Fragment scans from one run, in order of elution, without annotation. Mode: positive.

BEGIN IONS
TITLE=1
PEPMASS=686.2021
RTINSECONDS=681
123.1146 9
149.0475 24
155.8864 9
167.0488 9
197.0762 11
221.1141 9
225.0747 44
239.0940 60
240.0907 12
243.0853 12
286.0266 11
299.0642 21
300.0574 9
310.8796 9
313.1107 9
341.0135 15
355.0700 21
355.2100 12
356.0719 29
356.2202 14
359.0305 25
359.0679 11
360.0254 19
420.6967 12
429.0900 100
430.0893 45
431.0912 32
432.0872 13
467.3377 20
549.4846 10
564.0977 10
678.1027 9
683.5280 9
684.2032 32
684.5336 35
686.1956 11
END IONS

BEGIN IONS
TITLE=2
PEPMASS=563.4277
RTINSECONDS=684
141.0828 10
169.0438 14
170.0637 12
230.9816 10
265.2736 10
275.1974 10
278.1832 9
281.2885 9
282.2830 9
283.2991 12
287.2070 10
294.1717 10
309.3236 10
309.3644 12
310.3092 21
311.2097 11
328.3454 9
339.1818 9
382.0800 9
425.3981 9
426.3080 10
440.8108 9
444.4576 10
449.2935 9
450.2807 10
451.3074 27
452.2992 9
459.9366 10
475.4248 10
498.0172 11
544.4320 10
560.3866 9
560.5160 19
561.4148 13
561.5137 11
563.4293 100
END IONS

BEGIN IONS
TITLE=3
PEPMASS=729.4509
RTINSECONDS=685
90.1047 20
115.0712 19
182.0743 18
184.0696 38
189.0643 15
209.0770 16
225.0740 29
252.0865 16
254.2594 15
272.2574 16
320.1382 15
325.0867 17
327.3306 16
396.2734 15
400.2263 32
403.1030 15
512.3557 32
512.3837 15
553.5003 15
575.5509 17
582.8752 15
601.4384 39
605.5516 15
643.4950 15
658.5047 33
659.4990 20
660.3195 15
660.5125 23
661.4656 100
661.5480 27
662.4729 74
663.6295 20
664.4788 20
666.5240 44
667.4590 19
667.5318 37
END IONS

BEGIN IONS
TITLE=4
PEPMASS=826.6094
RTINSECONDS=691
85.0586 30
90.9719 32
101.0696 56
178.1203 32
193.0965 32
197.0334 32
197.0892 30
216.8214 39
235.0916 48
261.0744 35
263.0876 80
267.0865 35
280.0824 34
307.0798 100
308.0882 46
317.2275 44
318.2248 36
320.1472 32
323.2959 34
326.0989 34
345.2135 51
381.1513 64
388.2445 41
390.2080 49
407.2272 33
410.2655 30
477.3265 39
648.6217 30
756.5416 52
758.5360 35
760.4777 36
761.4967 33
762.5893 41
769.4878 30
824.5670 30
824.6661 34
END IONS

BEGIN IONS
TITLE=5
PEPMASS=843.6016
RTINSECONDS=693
110.0676 9
111.0908 12
118.0782 8
184.0690 8
211.1429 8
227.0948 8
232.1039 8
251.0870 8
261.1071 8
277.1605 9
281.2019 8
295.1614 9
297.1044 9
312.9938 8
318.1653 8
346.1668 27
360.2006 8
364.1713 8
364.2069 7
389.2749 8
518.2974 9
572.9547 7
577.5269 9
597.4813 10
644.6199 8
661.4662 10
761.5940 14
762.5817 7
780.3395 8
780.5636 12
782.5535 14
783.5873 16
784.5861 9
801.5493 8
840.6086 7
843.5997 100
END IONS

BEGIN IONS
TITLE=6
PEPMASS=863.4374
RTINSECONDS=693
91.0518 12
115.0499 9
119.0838 25
120.0798 9
124.0911 10
130.0941 22
133.0597 9
133.1025 11
135.0759 24
165.0000 10
237.1768 9
247.0381 10
253.1291 9
254.1295 10
274.1564 9
276.0490 10
292.1705 10
389.2514 10
413.2087 9
413.2958 9
415.2223 19
427.2578 16
428.2586 20
429.2559 19
450.2809 9
481.2376 9
574.3116 15
576.3159 12
689.4141 10
734.4626 10
749.5316 9
808.5741 11
859.6076 11
861.5668 30
861.6512 12
863.4429 100
END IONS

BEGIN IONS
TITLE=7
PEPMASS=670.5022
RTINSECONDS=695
108.1003 4
121.0606 7
135.0799 4
137.1254 5
150.0861 4
177.1352 5
198.0565 5
201.1909 4
211.1142 4
217.0181 4
219.1582 4
239.0808 5
256.0822 4
265.2738 4
276.1382 4
320.0742 4
327.2120 4
334.1304 6
337.2409 6
340.0466 4
355.3017 4
390.3112 4
400.3182 4
409.3107 4
421.3689 4
425.3243 4
446.2530 8
467.3460 4
477.2690 6
558.3755 21
559.3834 9
629.3897 8
630.3843 4
666.6586 4
667.5874 4
670.5022 100
END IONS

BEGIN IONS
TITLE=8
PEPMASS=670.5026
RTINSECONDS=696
121.0652 2
138.1027 3
148.0766 2
161.1295 2
177.0872 3
193.1158 3
202.1169 3
204.1349 8
205.1389 3
206.1786 2
215.1746 2
235.1001 2
239.0885 5
250.1339 3
250.2063 3
265.2483 2
276.1123 2
277.1180 3
281.0525 3
285.9929 2
303.1176 2
334.1184 3
337.1538 2
337.2342 3
382.4347 2
428.2464 4
446.2502 11
446.3285 3
447.2636 3
558.2630 2
558.3743 26
558.6576 2
559.3806 15
560.3766 4
629.3869 2
670.5044 100
END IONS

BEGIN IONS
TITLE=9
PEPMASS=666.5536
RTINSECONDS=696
121.0628 11
142.1240 7
147.1206 8
173.0479 7
174.1250 32
177.1290 7
181.0621 7
190.1283 7
202.1207 7
203.1273 7
204.1059 7
204.1378 76
205.1339 11
239.0976 7
248.1243 17
250.2000 8
276.1221 100
276.1725 7
277.1234 20
278.1275 10
283.2649 8
284.1469 6
294.1313 29
327.2305 7
349.1169 8
360.2353 6
446.2615 7
490.3275 6
514.5266 7
551.3288 7
558.3760 31
603.4529 9
663.4770 11
663.5252 6
664.4744 6
664.5467 6
END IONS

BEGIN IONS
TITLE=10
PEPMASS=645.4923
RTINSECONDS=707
135.0706 12
149.1305 11
177.0836 14
177.1510 10
181.0430 17
191.1049 17
193.1172 24
202.1139 13
252.2569 10
254.2594 11
262.2454 12
281.1919 12
282.2763 14
284.2603 12
309.2814 10
317.2105 12
362.3920 10
372.2362 15
373.2379 11
386.2217 13
399.0026 13
411.3139 12
445.2543 10
463.2936 10
474.3723 12
514.3406 11
546.5911 11
575.4291 44
576.4311 10
576.4973 18
578.5043 10
579.5110 13
586.4271 11
587.4490 11
591.4586 10
608.4210 100
END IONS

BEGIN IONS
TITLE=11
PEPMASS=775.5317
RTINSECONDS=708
101.0811 13
129.0966 12
129.9020 12
135.1145 11
146.9804 13
184.0134 13
184.0700 50
190.0923 13
190.1170 12
191.1270 12
195.0938 12
235.0935 12
265.0675 18
283.1153 11
285.1290 13
286.2748 11
291.1928 13
309.0884 11
315.0934 12
345.0981 14
369.3044 12
370.0726 11
498.7364 11
534.4600 13
547.3257 11
575.4150 18
631.5697 11
659.2932 11
663.3991 12
664.4055 12
693.6929 13
771.5954 19
772.5863 13
772.6252 17
773.6116 15
775.5278 100
END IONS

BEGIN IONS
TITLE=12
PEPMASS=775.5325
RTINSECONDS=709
105.0670 6
140.0765 6
181.0457 7
187.0640 6
190.1005 7
190.1416 6
208.1467 6
222.0782 5
225.0684 6
233.1803 6
237.1003 6
265.0657 9
266.0773 7
267.0778 11
277.2161 6
291.1927 6
308.0880 6
310.1132 6
323.3078 5
337.2006 5
340.1381 7
381.1638 6
387.1717 7
391.2089 5
414.2177 7
494.4793 5
551.2811 7
597.4800 6
600.3580 5
715.5115 7
771.5369 6
772.6115 15
772.6863 7
773.6025 13
773.9834 6
775.5330 100
END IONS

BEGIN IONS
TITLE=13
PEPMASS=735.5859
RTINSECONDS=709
120.9623 13
164.0031 17
184.0720 16
191.1132 10
204.1424 12
237.0849 10
244.2640 16
251.1372 21
303.1342 11
317.1893 16
348.6893 14
391.2586 100
392.2584 25
409.2709 36
410.2893 15
415.2257 11
427.2900 14
493.3219 13
511.9317 12
521.3889 47
521.4792 11
522.3955 21
540.4254 13
575.5154 23
583.2496 11
594.4597 11
597.4877 12
603.3474 12
624.4740 15
625.4698 15
626.3600 12
651.5253 21
652.5451 11
695.4694 15
732.4223 11
733.5489 11
END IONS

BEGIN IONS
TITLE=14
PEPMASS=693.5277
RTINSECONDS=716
87.0414 16
90.9761 12
107.0736 14
121.0630 13
262.2491 11
280.2665 12
322.2049 17
325.1661 13
363.1992 14
375.1497 12
377.9733 12
455.2093 13
455.4977 12
511.2725 12
511.3076 12
512.2592 22
550.4935 13
552.5056 11
567.3245 100
568.3225 20
575.4922 12
577.5040 12
579.3589 15
581.3415 12
585.2013 13
590.5511 13
623.2656 12
623.3847 64
624.3848 15
624.4206 19
628.1235 15
679.4454 12
691.3296 13
691.4649 15
691.5115 13
693.5272 84
END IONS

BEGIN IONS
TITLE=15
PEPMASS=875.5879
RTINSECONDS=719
53.9479 6
124.0803 5
230.0345 6
259.0975 8
260.1160 7
265.1512 5
267.0839 5
277.1070 5
285.1003 5
287.0940 6
305.1003 7
306.0977 7
323.1123 7
324.1127 17
325.1219 9
341.1267 5
374.2092 6
376.1360 5
381.1973 5
392.2031 5
398.1779 6
398.2057 5
420.1977 11
440.2027 5
463.3930 5
577.5042 5
749.5238 6
750.5175 5
763.4363 5
812.5411 5
816.5660 6
872.6171 74
873.3365 5
873.6197 34
873.7323 5
875.5887 100
END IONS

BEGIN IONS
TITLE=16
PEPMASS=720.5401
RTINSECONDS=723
85.0958 13
97.1020 19
121.0996 16
133.0938 16
163.0684 13
184.0722 12
199.2114 14
206.1190 15
237.1562 15
264.2654 14
285.2420 17
324.1574 15
390.2628 16
419.4342 13
436.2738 13
452.3180 19
482.5426 13
496.2868 22
541.4328 13
548.3920 24
549.4246 14
576.5201 19
576.5950 16
578.5200 13
589.7313 15
607.5609 13
608.4205 53
623.2965 13
660.5108 14
661.5165 13
676.5877 14
678.5436 13
699.5767 13
718.3660 13
718.6956 14
720.5474 100
END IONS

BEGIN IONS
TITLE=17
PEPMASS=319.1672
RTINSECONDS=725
107.0613 16
128.0443 18
163.0428 16
199.0961 9
211.1030 14
211.2416 14
213.0831 13
213.1079 12
221.1909 14
230.1340 19
236.1076 13
237.1100 18
238.1304 15
239.0915 11
249.1101 9
253.1170 15
258.0811 13
259.1584 10
261.1302 11
262.1309 12
263.1143 6
272.1497 12
277.1869 18
278.1454 16
300.1451 16
301.1378 10
319.1642 100
END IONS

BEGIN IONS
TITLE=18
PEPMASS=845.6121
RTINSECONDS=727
87.0394 15
97.0704 11
152.1217 11
157.1171 14
182.1360 10
189.0906 14
190.0157 12
194.1371 14
226.9499 11
235.1668 10
272.1886 14
279.0877 14
297.0905 10
322.7328 12
331.2481 10
346.1699 12
360.2687 12
369.2243 13
374.1450 13
378.1584 12
496.2935 10
497.3348 10
545.4255 11
605.4637 10
707.7794 12
715.4949 14
730.9440 12
777.5508 12
780.5450 24
781.5541 11
783.5720 15
783.6211 11
786.6050 16
808.0258 11
843.6050 30
845.6108 100
END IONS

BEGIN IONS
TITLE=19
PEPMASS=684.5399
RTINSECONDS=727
119.0415 12
134.0929 14
138.8488 11
147.0429 11
149.0582 37
167.0417 12
177.0438 29
195.0662 12
221.0435 17
222.0339 12
233.0256 11
235.0997 20
239.0515 100
239.1525 11
240.0576 11
251.1200 13
251.3155 11
257.0608 37
264.1645 12
269.1536 12
277.1136 13
285.1359 13
314.1909 11
317.2107 14
351.1777 13
370.1721 14
401.3410 12
457.3572 14
486.4323 12
528.9918 11
544.5670 11
552.4675 14
577.3504 11
615.4485 11
617.5659 12
681.4754 19
END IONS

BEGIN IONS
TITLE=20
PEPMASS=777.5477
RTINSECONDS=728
113.0608 22
146.9812 13
157.0998 14
163.1468 12
184.0716 12
184.0918 15
222.0875 13
223.0928 18
238.1118 18
244.1295 13
249.0743 35
267.0815 20
268.0755 12
285.0991 20
291.1626 12
312.2632 12
316.1180 22
340.2889 12
425.0538 13
446.0482 12
464.2661 12
512.8728 14
520.3458 14
524.3052 13
543.3436 17
576.5106 13
597.4987 24
602.3819 14
614.4188 14
633.5731 15
715.5381 14
721.4750 13
773.5999 13
775.5350 100
775.6943 13
777.5477 83
END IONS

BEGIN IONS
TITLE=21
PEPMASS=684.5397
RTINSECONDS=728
101.0652 8
119.9521 7
149.0564 25
161.0764 7
165.0485 9
165.1563 7
177.0510 8
184.0783 11
194.1124 8
195.0609 12
197.1095 11
207.0901 8
221.0426 28
224.7676 8
229.0722 7
239.0539 100
240.0566 30
241.0552 9
253.0630 8
257.0637 10
257.1460 7
295.1191 26
296.1188 8
299.2673 9
304.9614 7
313.1306 14
350.3435 9
351.1759 14
355.0735 8
425.2530 12
426.2678 9
451.9197 8
607.4763 9
619.5737 8
682.5397 10
682.7168 8
END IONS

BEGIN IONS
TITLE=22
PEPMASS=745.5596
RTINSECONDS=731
83.0560 10
133.0800 11
139.1468 15
149.0557 14
157.1201 9
221.0345 9
233.1780 10
241.0761 12
245.2289 10
252.9592 10
257.0682 11
278.2174 10
282.1203 9
297.1054 19
313.0476 9
353.2038 10
374.0692 11
380.3195 10
463.2867 15
473.3354 9
546.3328 10
601.5214 13
602.5269 17
603.5370 38
604.5405 15
605.5491 9
626.5214 10
631.4119 10
633.4279 15
635.4994 10
690.4842 9
741.5013 11
743.5286 21
743.5736 12
743.6430 10
745.5599 100
END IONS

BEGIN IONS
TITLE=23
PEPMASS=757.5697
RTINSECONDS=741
89.1067 6
102.9385 6
104.1015 5
108.9911 5
124.0850 11
141.0926 5
147.0094 5
149.0420 5
168.0558 6
179.9830 5
184.0715 100
185.0615 5
185.0869 7
186.0851 11
221.0785 9
225.0420 7
269.9765 6
294.0803 6
299.0576 26
359.0365 8
430.0902 7
439.3606 5
441.9268 5
560.0492 7
586.5342 5
601.4604 5
645.4433 10
646.4445 10
688.6771 6
689.4651 5
691.5084 7
697.4796 5
703.5244 6
739.8124 5
755.6727 9
757.5713 93
END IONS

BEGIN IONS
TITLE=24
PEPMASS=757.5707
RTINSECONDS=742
84.0756 6
89.0561 7
95.0851 5
117.0677 5
146.9797 5
175.0939 5
177.1120 6
184.0714 99
185.0725 10
185.9796 5
239.0932 8
264.2816 5
265.2617 5
281.0540 14
294.1388 5
299.0592 14
300.0706 5
356.0667 7
376.2446 5
415.0246 6
429.0879 8
475.2923 5
503.1055 11
515.3844 5
535.1973 5
549.5435 5
562.3846 9
601.4545 6
645.4551 12
646.4680 5
688.6470 8
690.1657 5
691.5118 6
692.5123 6
755.5306 5
757.5707 100
END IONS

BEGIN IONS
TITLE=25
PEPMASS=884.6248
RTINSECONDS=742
148.8665 7
149.1067 7
167.9143 7
169.0522 8
171.1367 8
189.0912 9
201.1182 7
217.1034 7
245.2290 6
260.1196 6
263.0976 8
280.0988 8
297.0963 10
302.1774 8
305.9904 11
307.1263 7
319.1321 7
325.0900 16
326.0921 6
336.1477 7
353.1587 7
374.1592 18
375.1674 11
376.1653 7
392.1698 11
393.1727 10
394.1821 7
398.1786 7
448.2481 10
501.3741 8
588.4238 7
692.4742 8
712.4601 10
729.6891 7
761.4231 8
884.6215 100
END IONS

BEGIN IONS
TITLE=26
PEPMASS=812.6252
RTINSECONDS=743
85.9120 13
86.0908 12
118.8857 12
120.9713 12
129.0722 11
146.9782 15
148.0793 11
150.0793 14
158.9619 11
165.1157 12
181.0891 14
184.0140 11
184.0702 100
207.9929 11
251.0815 13
261.0791 17
266.2825 12
279.0911 23
297.0919 22
335.2226 11
353.1613 13
397.2232 12
554.4005 13
606.5527 11
628.5404 13
690.6358 11
717.0399 12
749.5067 15
750.0785 14
751.5196 20
760.5018 12
808.5835 13
808.6702 12
809.6434 13
810.4800 11
810.6099 22
END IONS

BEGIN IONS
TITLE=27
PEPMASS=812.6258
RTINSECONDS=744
45.9872 11
86.0921 13
146.9786 12
184.0723 100
184.2299 13
189.0475 10
198.2223 14
217.1039 13
233.0264 13
237.1104 10
244.1377 10
261.0729 10
275.0404 10
275.1327 10
279.0851 26
281.0998 10
292.2023 10
295.0726 10
297.0876 15
311.0674 11
320.2461 11
335.1864 13
341.1264 10
379.2971 10
474.3613 10
527.4038 11
537.2967 12
595.4174 13
613.9722 10
625.5257 11
627.5209 18
680.4404 10
749.5176 12
751.5170 20
809.6042 16
810.5870 17
END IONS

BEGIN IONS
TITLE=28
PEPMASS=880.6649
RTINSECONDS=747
100.0920 24
146.9752 23
207.0581 23
216.1840 22
226.9628 22
230.7760 23
256.1709 35
262.2162 27
282.1391 23
285.1421 23
285.1656 25
295.2533 22
302.2140 27
325.1150 34
325.1508 22
332.1889 23
333.1896 23
353.1574 30
374.1591 100
375.1677 48
381.1541 30
392.1729 95
415.1847 28
438.0894 22
448.2318 63
466.2331 42
488.3932 22
504.3201 32
690.1782 23
749.5144 22
809.5731 33
824.5975 32
841.5886 23
876.5891 42
876.7103 23
877.6037 52
END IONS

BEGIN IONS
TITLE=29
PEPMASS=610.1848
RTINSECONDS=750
109.0969 11
147.0268 12
147.0616 20
149.0402 22
168.0583 12
216.1756 12
221.0839 26
223.0680 13
225.0329 13
230.0766 12
239.0931 53
240.0912 16
241.1119 11
267.0017 42
268.9766 18
281.0493 16
283.0501 11
285.0072 37
286.0150 18
299.0605 60
339.1385 11
355.0703 100
355.1372 11
356.0741 50
357.0662 49
358.0694 14
359.0204 11
373.0730 19
373.3268 11
400.9778 15
402.9921 12
415.0391 23
419.0001 42
420.0005 15
469.9199 11
489.0586 11
END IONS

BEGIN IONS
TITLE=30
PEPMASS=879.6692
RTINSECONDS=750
100.8934 12
146.9780 11
161.9733 11
196.1283 11
216.9188 11
279.0830 11
281.0957 11
284.1635 13
287.0860 11
302.1805 11
305.1523 12
307.0809 18
308.0901 10
311.1402 11
323.1078 11
328.1442 21
330.1804 15
374.1567 100
374.2276 20
375.1265 11
377.1659 11
381.1560 14
392.1716 28
393.1726 11
404.8495 11
425.3326 10
448.2360 41
449.2262 26
560.3413 15
582.7753 13
616.4210 11
747.4879 11
808.5986 22
855.8250 12
875.5840 11
876.5754 18
END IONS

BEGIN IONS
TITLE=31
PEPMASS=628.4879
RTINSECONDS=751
153.1264 6
191.1027 5
243.2001 7
266.1654 5
269.0367 8
270.1399 5
271.2585 4
280.2401 5
297.2833 5
313.2696 4
320.2598 4
328.2131 5
339.1497 5
342.3605 6
363.1577 6
372.9585 4
391.2078 6
452.4358 6
463.3204 5
487.2885 4
519.3718 4
525.2549 4
528.1884 4
543.3858 4
559.6072 4
560.5009 100
561.1130 4
561.5032 44
561.5934 4
561.8808 4
562.5107 14
625.5441 4
626.3267 4
626.4510 4
626.5470 5
626.6650 4
END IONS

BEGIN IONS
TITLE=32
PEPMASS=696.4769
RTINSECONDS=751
87.0340 5
165.1564 6
176.0709 6
198.9671 8
203.0565 7
209.0754 11
238.1150 8
246.1821 7
253.0744 11
269.0661 6
271.0817 7
277.1836 7
282.2670 6
305.1665 5
310.2890 9
314.1985 6
327.1451 5
362.3021 7
399.3292 6
406.2910 9
435.1957 6
514.4546 6
560.5009 100
560.6043 5
561.5061 40
562.5002 18
563.4988 5
599.5096 8
628.5524 8
651.4070 6
653.6006 6
691.0791 7
693.5156 7
694.5023 6
694.5665 8
694.6246 9
END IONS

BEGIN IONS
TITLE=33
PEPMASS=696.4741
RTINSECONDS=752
153.0522 14
158.9588 10
172.1100 9
181.0456 15
191.0653 14
205.9128 8
207.0554 9
209.0804 11
216.9184 8
230.0008 11
235.0629 20
243.1499 15
253.0728 28
256.1997 10
290.9959 10
312.3013 8
327.1974 14
365.2010 13
369.3247 10
370.2636 11
408.3158 12
457.3993 9
492.9597 10
560.4990 100
560.6031 10
561.4967 59
561.5566 10
561.5875 17
562.5129 23
566.3976 8
580.3964 15
631.1648 10
638.5524 9
652.6083 9
692.5203 9
694.6285 16
END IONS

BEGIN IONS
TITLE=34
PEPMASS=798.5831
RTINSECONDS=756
102.0668 10
120.9644 13
127.0830 13
159.0315 13
164.0033 13
166.0821 10
181.0805 12
184.0714 10
236.0912 11
263.2314 13
264.0254 13
267.0801 10
288.9448 15
297.0888 14
330.1382 9
348.1494 10
349.1383 10
503.3892 12
512.2870 11
514.3903 9
546.8701 11
560.4995 33
561.5020 16
578.4158 11
591.5892 9
605.5418 10
659.5907 10
660.6208 15
686.4590 20
687.4632 13
795.5165 11
795.5662 13
795.6099 15
796.5330 10
796.6281 17
798.5792 100
END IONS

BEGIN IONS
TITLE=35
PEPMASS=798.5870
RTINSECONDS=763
97.0959 4
112.9995 4
115.0821 4
117.0632 4
118.0822 4
145.0467 4
162.0492 4
164.0036 4
175.1331 4
181.0425 6
184.0700 7
192.0050 4
195.0025 5
249.1100 4
249.2606 4
253.0701 11
254.0711 8
259.1537 4
276.1650 5
279.0864 4
309.1407 5
310.1300 4
311.1344 4
348.1426 9
349.1469 6
367.1740 4
381.2315 4
405.2193 5
446.3254 4
483.3688 5
560.4984 7
686.4636 9
687.4576 4
796.3309 6
797.0267 4
798.5877 100
END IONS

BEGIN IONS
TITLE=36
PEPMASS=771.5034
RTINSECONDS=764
91.9323 11
97.0940 13
105.0651 13
135.1194 15
141.0926 10
144.0978 13
173.0923 12
184.0698 14
195.0015 14
199.0567 13
203.1754 14
222.1171 13
225.0777 10
226.9557 10
233.0215 11
253.0711 22
271.0848 11
309.3301 10
337.2705 13
350.2134 11
385.2971 10
409.2210 12
424.2701 11
425.2835 10
592.4946 10
619.3908 10
627.5220 18
703.4451 14
703.5113 100
704.5175 37
705.5208 23
709.4735 12
712.5372 11
767.5720 13
768.5556 10
768.6077 13
END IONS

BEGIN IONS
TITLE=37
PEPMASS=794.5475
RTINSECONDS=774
95.0596 19
113.0650 20
129.0697 16
129.0978 44
130.0937 48
132.0986 55
133.0820 17
133.1004 19
135.0893 16
136.1070 19
137.0998 18
164.0016 15
181.0536 33
184.0719 24
215.1510 20
253.0693 16
256.1324 17
302.1404 22
304.1425 20
331.1435 18
348.1417 41
354.1638 24
404.2074 21
456.7753 17
495.2683 18
506.3972 16
551.3267 54
553.3566 21
607.3874 100
608.3976 42
660.6471 19
663.4578 90
664.4589 48
790.5616 25
791.5565 24
792.5362 23
END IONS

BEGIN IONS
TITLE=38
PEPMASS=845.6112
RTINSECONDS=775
120.0826 9
125.0652 8
138.0955 8
142.1167 11
179.1384 9
180.0761 8
180.1109 18
181.0925 8
181.1118 14
182.0978 8
184.0727 8
184.1141 8
184.1351 11
186.1498 10
202.0122 8
204.9755 9
227.2267 7
233.0816 8
235.1545 8
251.0775 7
261.0819 9
279.0842 14
297.0909 8
321.1989 8
429.2273 8
536.2721 8
539.4115 10
617.5014 9
685.4558 8
721.4817 10
777.6155 8
781.8452 10
785.6404 8
804.3657 7
842.6074 8
845.6121 100
END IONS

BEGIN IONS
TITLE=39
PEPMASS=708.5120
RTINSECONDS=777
120.9601 9
122.8675 8
203.0421 7
337.2025 8
350.1647 7
439.1955 7
479.2745 7
491.3904 7
495.2645 43
495.3351 7
496.2683 23
496.9006 7
551.2628 8
551.3273 100
552.3248 26
552.3835 17
553.3365 12
592.4990 7
607.2065 7
607.3899 87
607.5249 7
608.3923 58
609.3992 8
609.5354 8
663.4517 74
663.5726 13
664.2078 7
664.4549 53
665.4507 12
704.5168 17
704.5923 8
705.4441 9
705.5211 15
705.5703 14
706.5259 15
708.5016 9
END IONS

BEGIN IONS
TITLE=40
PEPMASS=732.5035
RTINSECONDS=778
98.9776 12
143.0092 11
159.1294 9
184.0674 30
185.9032 8
207.9949 9
221.1610 18
233.1744 11
254.0790 9
268.1697 8
268.1990 11
337.2702 9
415.2139 9
448.9873 10
459.2511 11
495.2635 20
497.2729 10
499.2963 11
517.4655 9
551.3242 12
552.3368 11
591.0627 9
592.5317 8
607.3873 10
608.3939 14
619.5288 8
660.5805 12
663.4514 9
686.4435 24
687.4377 100
688.4406 53
689.4612 9
690.4564 8
706.4317 11
729.5922 9
730.7185 9
END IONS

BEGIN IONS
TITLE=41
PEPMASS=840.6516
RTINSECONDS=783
83.9715 16
121.0673 15
175.0278 16
175.1173 12
176.1164 42
178.1190 42
180.0803 16
180.1484 13
182.1107 15
184.0757 16
190.0323 12
207.0940 25
207.9894 13
219.0996 15
233.0857 15
244.0719 19
251.0855 19
261.0762 25
269.1018 17
279.0366 15
279.0844 100
280.0907 17
297.0969 99
298.1015 48
315.1010 16
362.9265 15
381.2227 14
409.2203 17
469.2480 13
556.3670 14
770.5687 13
772.5586 13
778.6205 13
781.5548 15
825.9102 16
836.5930 12
END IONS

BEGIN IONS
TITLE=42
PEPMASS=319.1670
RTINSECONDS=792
107.0560 11
110.0666 10
111.0658 10
125.0819 12
132.0681 9
144.0787 12
149.0758 12
151.0962 13
164.1131 10
175.0936 11
199.0938 12
212.1069 9
213.1108 71
214.1095 12
214.1376 12
214.1754 10
219.1437 10
235.0916 11
236.1094 11
237.1125 52
238.1154 11
239.1148 10
253.1136 10
257.2736 11
257.7584 10
258.0681 10
259.0622 10
260.1800 11
261.1168 14
263.1157 12
275.0957 9
278.1383 20
279.1299 12
287.1638 10
302.1215 10
319.1648 100
END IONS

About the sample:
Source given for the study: Homo sapiens
Instrument: maXis
Preparation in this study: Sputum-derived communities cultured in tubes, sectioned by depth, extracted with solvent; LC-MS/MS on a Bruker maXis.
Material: sputum culture section
Study: 3D WinCF Tubes
Repository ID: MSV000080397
